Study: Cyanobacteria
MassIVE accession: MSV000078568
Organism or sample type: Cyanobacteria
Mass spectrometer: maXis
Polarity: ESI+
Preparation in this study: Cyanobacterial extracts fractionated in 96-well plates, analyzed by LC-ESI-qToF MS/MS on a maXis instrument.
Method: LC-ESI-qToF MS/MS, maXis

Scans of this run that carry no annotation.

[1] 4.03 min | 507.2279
LARGE (>15%): 218.0567, 231.0878, 260.0869, 273.1138, 336.0617, 337.0735, 350.0751, 460.1852, 478.1887, 492.2126. SMALL (<15%): 160.0126, 162.0555, 170.2007, 200.9553, 202.0853, 214.0913, 222.0360, 232.1265, 282.0450, 291.1606, 297.0610, 322.0452, 324.0642, 334.9177, 336.1169, 359.1464, 384.0339, 390.9908, 438.6741, 459.1744, 461.1867, 462.2016, 473.3943, 475.7872, 477.2076, 486.2000.

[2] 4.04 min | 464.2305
LARGE (>15%): 462.2011. SMALL (<15%): 126.1555, 145.0168, 180.0646, 187.9788, 196.0604, 200.1073, 223.1353, 255.7749, 302.2246, 308.8541, 315.0079, 318.8693, 324.0389, 326.2528, 332.8925, 334.1499, 347.1508, 352.0284, 366.0048, 376.3827, 384.2175, 391.1524, 395.4381, 397.0503, 425.1065, 428.4240, 436.0859, 436.1732, 436.2393, 447.1800, 449.7970, 452.8450, 456.3792, 459.1892.

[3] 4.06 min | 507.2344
LARGE (>15%): 148.0494, 155.0229, 155.0973, 164.0721, 182.0362, 186.0114, 189.0470, 214.0798, 215.9853, 218.0615, 231.0887, 232.0549, 240.0381, 242.0876, 251.0361, 295.0555, 299.7252, 324.8311, 336.0610, 338.0883, 354.0699, 370.8747, 460.1840, 460.8367, 462.2035, 470.1703, 470.2091, 474.2739, 476.2061, 476.6604, 478.1952, 488.1988, 491.2241, 492.2161, 504.1672, 505.7070.

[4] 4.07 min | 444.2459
LARGE (>15%): 218.0589, 410.2075, 411.2108, 412.2065, 442.2307. SMALL (<15%): 109.1039, 138.0634, 146.0057, 147.0488, 157.0256, 164.0722, 165.0552, 165.0722, 172.0550, 174.0567, 175.1490, 183.0158, 185.0122, 200.0450, 201.0301, 202.0407, 220.0593, 245.1125, 255.0497, 278.0524, 298.1046, 329.9183, 365.1926, 392.1980, 394.1924, 404.2354, 410.0655, 413.2056, 414.2131, 414.2507, 441.3000.

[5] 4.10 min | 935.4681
LARGE (>15%): 464.2180, 465.2212, 466.2149, 467.2169, 492.2115. SMALL (<15%): 201.0314, 253.1812, 314.1112, 400.7181, 402.2412, 420.2296, 425.7094, 428.2382, 429.0622, 438.1977, 450.2156, 452.4508, 462.2039, 462.8590, 468.1720, 478.2293, 480.2359, 480.2814, 482.2371, 483.2339, 487.1700, 492.3974, 493.2151, 494.2101, 494.2521, 495.2094, 496.2404, 598.8475, 615.8000, 810.0813, 869.6668.

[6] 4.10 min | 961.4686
LARGE (>15%): 492.2113, 493.2177, 494.2051, 510.2231. SMALL (<15%): 179.1417, 196.0156, 378.1796, 444.6920, 447.1712, 460.6696, 465.2151, 470.2331, 474.2821, 477.2167, 478.2283, 479.2306, 480.2180, 490.7827, 495.2188, 496.2353, 508.1999, 508.2335, 509.1760, 511.1761, 511.2211, 512.2159, 756.0532, 777.2765, 841.0461, 880.9999, 920.9929.

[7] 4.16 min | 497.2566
LARGE (>15%): 478.2350, 494.2095, 495.2127. SMALL (<15%): 140.1437, 158.9658, 164.0717, 173.1553, 221.1396, 226.9541, 285.3200, 289.0767, 292.3338, 300.9191, 301.0326, 310.9458, 312.0696, 324.0930, 372.0679, 373.1165, 380.0634, 408.9346, 409.3653, 411.0418, 414.8186, 415.2240, 418.8569, 430.8723, 432.2014, 433.1576, 438.1916, 444.3824, 453.1547, 466.2396, 467.8264, 468.2338, 485.3193.

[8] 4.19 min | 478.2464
LARGE (>15%): 476.2166. SMALL (<15%): 132.0040, 140.1437, 146.0612, 155.0256, 173.0974, 224.8719, 316.1713, 317.9110, 322.9298, 340.1425, 367.8806, 368.2203, 380.3739, 382.8929, 383.6720, 385.7211, 389.8984, 394.0232, 402.8609, 410.1749, 410.7433, 411.6553, 412.8472, 417.4246, 420.7361, 441.3045, 444.2184, 447.8919, 452.4729, 468.4249, 469.4591, 469.7394, 475.2599, 475.9487, 476.2946.

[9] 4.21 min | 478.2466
LARGE (>15%): 476.2162. SMALL (<15%): 154.9860, 158.9668, 164.9693, 181.0488, 184.0331, 204.0707, 221.1544, 259.0349, 260.1314, 274.9459, 278.2118, 284.9837, 319.9047, 331.8410, 332.3886, 332.8967, 361.3869, 365.3508, 398.1976, 401.2650, 406.2030, 428.0211, 431.0482, 431.8997, 435.2351, 436.8890, 444.2064, 444.5126, 445.2177, 445.2766, 448.9287, 463.6868, 470.3622, 475.4802, 476.2982.

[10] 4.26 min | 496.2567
LARGE (>15%): 278.2107, 494.2110. SMALL (<15%): 156.0307, 200.0484, 239.0293, 279.2233, 279.2620, 284.0778, 290.9338, 294.1467, 294.9424, 310.0482, 320.8699, 330.1611, 362.9812, 364.8488, 371.0285, 377.8671, 395.3793, 403.0447, 406.6522, 410.0702, 412.8149, 427.1336, 432.2891, 435.9618, 442.2834, 450.7223, 451.1533, 451.9060, 465.8445, 468.2507, 478.2313, 480.2354, 493.2181, 493.9187.

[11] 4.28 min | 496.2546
LARGE (>15%): 478.2332, 493.2152, 494.2139. SMALL (<15%): 132.0181, 162.0866, 195.1789, 226.9545, 246.9176, 261.9163, 278.2011, 279.0333, 294.3215, 295.1209, 312.1092, 314.8820, 318.0468, 322.0731, 331.2222, 343.4065, 350.9032, 391.1461, 396.2552, 398.1470, 403.4014, 407.1269, 407.7173, 419.9666, 423.0920, 429.6993, 433.4156, 448.2049, 451.9156, 464.2108, 480.2338, 492.8945, 494.5659.

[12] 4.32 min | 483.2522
LARGE (>15%): 480.2303, 481.2297. SMALL (<15%): 194.1710, 315.1857, 343.2147, 355.0605, 355.9309, 369.8307, 372.8677, 375.2114, 385.0775, 468.6803, 469.3310, 480.3075, 481.3832, 483.2548.

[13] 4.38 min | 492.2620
LARGE (>15%): 119.0462, 123.0460, 133.9821, 155.0256, 160.8093, 166.0547, 173.1865, 206.9719, 207.1437, 218.9170, 239.0110, 262.9730, 277.1776, 278.2082, 278.2420, 278.2686, 279.2119, 279.8608, 282.9051, 288.9238, 289.0801, 340.0361, 346.9436, 358.9925, 380.8942, 394.0746, 414.8673, 417.2661, 432.2304, 433.5222, 447.2143, 458.1807, 460.1896, 478.2304, 489.2640, 490.2509.

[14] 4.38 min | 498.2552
LARGE (>15%): 478.2260, 479.2312, 480.2301, 496.2406. SMALL (<15%): 139.0669, 180.0621, 187.1532, 190.0034, 206.1854, 213.0274, 226.9536, 268.0930, 286.0465, 288.9178, 312.0948, 332.1962, 350.2167, 353.1237, 354.9134, 357.1173, 358.1183, 368.2280, 371.8722, 387.7130, 398.9126, 412.8392, 438.2583, 441.9946, 452.2360, 453.6928, 454.9059, 455.3049, 469.2652, 480.3217, 495.2433, 496.1058.

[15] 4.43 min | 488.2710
LARGE (>15%): 111.0458, 118.0628, 147.0636, 164.0787, 165.0079, 179.9690, 187.0610, 189.1625, 220.9299, 233.0477, 238.0647, 265.9635, 286.0807, 288.0733, 312.1019, 313.1010, 366.8515, 369.1036, 385.0460, 408.2837, 418.8740, 422.2175, 427.2151, 437.2099, 454.2406, 455.2378, 456.2658, 458.1727, 470.1754, 488.2655.

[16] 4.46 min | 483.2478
LARGE (>15%): 480.2308, 481.2314. SMALL (<15%): 105.0153, 109.0253, 165.0027, 165.0769, 185.0173, 200.0656, 218.0555, 223.1716, 232.9649, 265.1788, 302.8866, 310.3536, 331.9176, 340.2275, 350.8768, 376.2063, 400.2339, 406.9097, 421.2517, 432.1898, 438.2363, 439.4805, 440.2189, 441.2092, 441.3054, 442.2116, 443.8548, 445.1890, 452.2093, 454.2278, 463.2205, 474.7261, 479.2390, 481.3174.

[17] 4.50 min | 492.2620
LARGE (>15%): 107.0808, 189.9185, 219.0556, 220.0610, 220.8883, 227.0887, 250.9483, 257.9952, 260.1508, 263.9518, 278.2109, 278.9231, 288.9268, 293.1274, 324.0504, 350.1165, 373.9245, 386.2923, 387.9680, 389.0349, 395.9615, 412.1161, 412.8597, 426.1420, 432.2176, 455.0379, 458.2100, 459.1135, 462.2227, 478.2296, 478.9145, 482.2342, 483.0517, 486.1619, 489.2425, 490.2772.

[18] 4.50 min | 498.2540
LARGE (>15%): 478.2325, 495.2509, 496.2426. SMALL (<15%): 147.0395, 165.0640, 226.9508, 242.0107, 278.2124, 301.8448, 320.8630, 362.8867, 365.1989, 368.8969, 385.4089, 393.0999, 398.0821, 410.8769, 453.2060, 459.2627, 466.2315, 468.2433, 478.7621, 479.2384, 480.2225, 481.2297, 495.2129.

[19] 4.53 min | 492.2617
LARGE (>15%): 125.0650, 136.0754, 155.0205, 196.0661, 218.8697, 224.8956, 232.0389, 252.8397, 278.2064, 281.0937, 283.8093, 288.9243, 292.8715, 296.9208, 312.0976, 314.8563, 325.0501, 336.0224, 350.8759, 378.7144, 387.1918, 406.3590, 410.0337, 413.2702, 414.1585, 421.9984, 430.8660, 446.5367, 456.2878, 463.7635, 467.0604, 478.2304, 482.2116, 489.2462, 490.1268, 490.2805.

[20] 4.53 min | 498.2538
LARGE (>15%): 478.2310, 480.2328, 496.2427. SMALL (<15%): 136.0747, 140.1437, 153.0153, 156.0256, 174.0306, 204.0705, 220.0193, 228.1812, 278.2086, 296.0608, 306.8816, 310.9526, 331.2139, 335.1512, 341.7516, 348.0781, 349.0593, 355.9298, 358.1482, 379.6832, 411.3887, 424.2169, 455.0329, 466.2295, 479.2294, 480.1731, 483.2303, 484.3157, 495.2071, 495.2497.

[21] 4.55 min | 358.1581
LARGE (>15%): 186.0323, 207.1808, 244.0781, 288.9219, 321.0942. SMALL (<15%): 111.1169, 122.0689, 137.0559, 137.0793, 138.0596, 140.1554, 141.1442, 146.1453, 179.9632, 187.0007, 187.0306, 189.0581, 196.1121, 204.0165, 204.0392, 205.1607, 210.0876, 220.9298, 230.9852, 235.0616, 250.9511, 270.9119, 279.1884, 280.0338, 294.2079, 296.9413, 297.1402, 352.3946, 356.2451.

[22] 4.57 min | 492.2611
LARGE (>15%): 150.0535, 182.9490, 190.9697, 200.0567, 218.9165, 239.0103, 252.0426, 253.7673, 278.2027, 279.2248, 288.9408, 306.2226, 322.0572, 344.8371, 350.3388, 356.8857, 381.0292, 401.8502, 413.1254, 414.2621, 414.8877, 419.1779, 422.2226, 427.3081, 429.4992, 432.2088, 440.1841, 471.6509, 472.2043, 475.7263, 478.2288, 481.4465, 482.2327, 489.2101, 490.2318, 490.2824.

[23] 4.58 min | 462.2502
LARGE (>15%): 106.0636, 110.0307, 125.0470, 125.0782, 130.0630, 131.0247, 146.0609, 200.0733, 214.9092, 220.9290, 221.0533, 256.2261, 257.9720, 273.1466, 283.1120, 333.9350, 339.1003, 344.8334, 368.9034, 380.8661, 401.1623, 403.0598, 408.8251, 409.1349, 426.2351, 427.0243, 427.2247, 428.2240, 432.1757, 442.2572, 459.2573, 460.2124.

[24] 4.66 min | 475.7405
LARGE (>15%): 164.0704, 206.1935, 207.0945, 219.0696, 222.0307, 231.9021, 238.8596, 257.1067, 262.1469, 312.1885, 323.2618, 325.8824, 335.0851, 350.8530, 352.9135, 352.9659, 360.3541, 363.1396, 365.9511, 377.8933, 397.9227, 409.0504, 410.1741, 414.4774, 415.2718, 417.2449, 428.2177, 433.1526, 433.9771, 442.2630, 446.0862, 450.2356, 458.1490, 462.2085, 466.2644, 474.2188.

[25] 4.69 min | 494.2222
LARGE (>15%): 492.2472. SMALL (<15%): 155.0700, 165.0764, 221.2133, 240.0361, 263.1501, 264.2391, 276.1577, 287.8968, 288.9174, 292.9223, 299.1535, 314.8984, 317.3963, 348.1636, 352.1180, 372.8163, 379.0899, 388.8456, 391.9202, 401.1528, 418.8768, 424.3273, 431.1383, 437.1813, 442.1951, 446.8855, 447.2178, 452.1126, 455.8862, 456.7448, 474.5642, 478.2321, 479.2372, 483.2299, 492.4628.

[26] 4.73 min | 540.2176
LARGE (>15%): 177.0228, 342.1489, 360.1603, 374.2003, 392.2075, 432.1938, 434.1892, 440.1726, 458.1835, 494.1964, 495.1939, 496.1967. SMALL (<15%): 167.0201, 210.8226, 216.0496, 219.9012, 225.8215, 262.1509, 280.1574, 282.1221, 294.1716, 312.1868, 332.1901, 344.1505, 362.1583, 377.2055, 386.2328, 420.1616, 435.4379, 438.1801, 439.1720, 456.1825, 493.8738, 498.4792, 498.5547, 524.3618.

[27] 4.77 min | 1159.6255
LARGE (>15%): 475.2244, 475.7259, 476.2245, 476.7252, 477.2248, 702.8471, 703.3467, 703.8451, 704.3461, 704.8450. SMALL (<15%): 456.2505, 457.2566, 477.7244, 494.1964, 495.1989, 705.3475, 705.8450, 706.3484, 931.4604, 932.4673.

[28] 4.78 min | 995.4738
LARGE (>15%): 432.1955, 434.1945, 438.1718, 440.1687, 456.1804, 478.2325, 494.1967, 496.1960, 540.2024, 541.2035, 542.2000, 543.2009. SMALL (<15%): 312.1844, 368.1681, 421.1695, 433.1991, 435.1904, 436.2022, 439.1714, 441.1642, 442.1700, 448.1957, 449.1937, 457.1863, 476.1832, 479.2334, 480.2328, 495.2017, 497.1984, 498.1969, 536.2331, 537.2647, 539.1968, 544.1984, 545.2009, 546.2174.

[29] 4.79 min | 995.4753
LARGE (>15%): 432.1960, 438.1717, 440.1664, 478.2324, 494.1982, 495.1985, 496.1937, 540.2014, 541.2079, 542.2004, 543.2024. SMALL (<15%): 294.1721, 360.1598, 400.1748, 420.1578, 433.1975, 434.1928, 436.1904, 439.1738, 442.1770, 451.2139, 456.1838, 456.2508, 466.2120, 476.1856, 479.2339, 480.2367, 497.1998, 512.2117, 514.2094, 536.2466, 537.2403, 538.1896, 544.1971, 546.2239, 949.4451.

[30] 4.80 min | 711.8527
LARGE (>15%): 420.2703, 424.2239, 425.2213, 427.2206, 455.2400, 456.2509, 483.2110, 483.7057, 484.2115, 484.7121, 486.2113, 510.1698, 513.1688. SMALL (<15%): 133.1290, 165.0511, 185.0170, 329.1206, 384.1400, 388.2453, 421.2837, 426.2195, 442.1653, 458.2453, 475.7213, 477.1942, 482.2032, 482.2376, 482.7191, 492.1513, 494.2018, 508.1806, 511.1763, 512.1630, 515.1655, 518.1714, 547.1467.
